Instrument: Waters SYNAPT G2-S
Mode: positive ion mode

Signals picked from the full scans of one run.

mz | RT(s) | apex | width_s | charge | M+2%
133.021 | 321 | 3.8e2 | 8 | - | -
281.049 | 321 | 3.1e2 | 7 | - | -
128.951 | 321 | 2.9e2 | 11 | - | -
408.355 | 321 | 2.4e2 | 17 | - | -
355.362 | 321 | 2.3e2 | 10 | - | -
402.402 | 322 | 4.6e2 | 10 | 1 | -
164.992 | 322 | 2.4e2 | 7 | - | -
556.428 | 323 | 2.3e2 | 10 | - | -
258.274 | 325 | 4.5e2 | 7 | - | -
473.337 | 325 | 2.3e2 | 14 | - | -
418.235 | 325 | 2.3e2 | 18 | - | -
165.110 | 327 | 2.7e2 | 28 | - | -
133.062 | 328 | 4.2e2 | 12 | - | -
802.232 | 328 | 3.3e2 | 11 | 1 | -
305.152 | 328 | 3.3e2 | 16 | - | -
374.370 | 328 | 2.4e2 | 9 | - | -
506.265 | 328 | 2.3e2 | 7 | - | -
799.221 | 329 | 4.0e2 | 8 | - | -
705.111 | 329 | 3.7e2 | 11 | - | -
429.310 | 330 | 4.3e2 | 8 | - | -
287.087 | 330 | 3.5e2 | 16 | - | -
460.466 | 330 | 2.8e2 | 29 | - | -
148.995 | 331 | 3.1e2 | 9 | - | -
330.091 | 331 | 2.6e2 | 27 | - | -
502.488 | 331 | 2.5e2 | 20 | - | -
547.353 | 331 | 2.3e2 | 10 | - | -
399.244 | 334 | 2.6e2 | 33 | - | -
187.141 | 335 | 2.6e2 | 24 | - | -
703.526 | 335 | 2.3e2 | 40 | - | -
408.355 | 335 | 2.3e2 | 10 | - | -
335.335 | 336 | 3.5e2 | 8 | - | -
356.062 | 336 | 2.4e2 | 21 | - | -
551.628 | 336 | 2.4e2 | 6 | - | -
111.090 | 337 | 4.3e2 | 19 | - | -
209.169 | 337 | 3.1e2 | 19 | - | -
332.182 | 337 | 2.6e2 | 14 | - | -
231.062 | 338 | 5.4e2 | 23 | - | -
182.078 | 338 | 4.7e2 | 22 | - | -
837.220 | 338 | 4.6e2 | 12 | - | -
836.235 | 339 | 4.3e2 | 14 | - | -
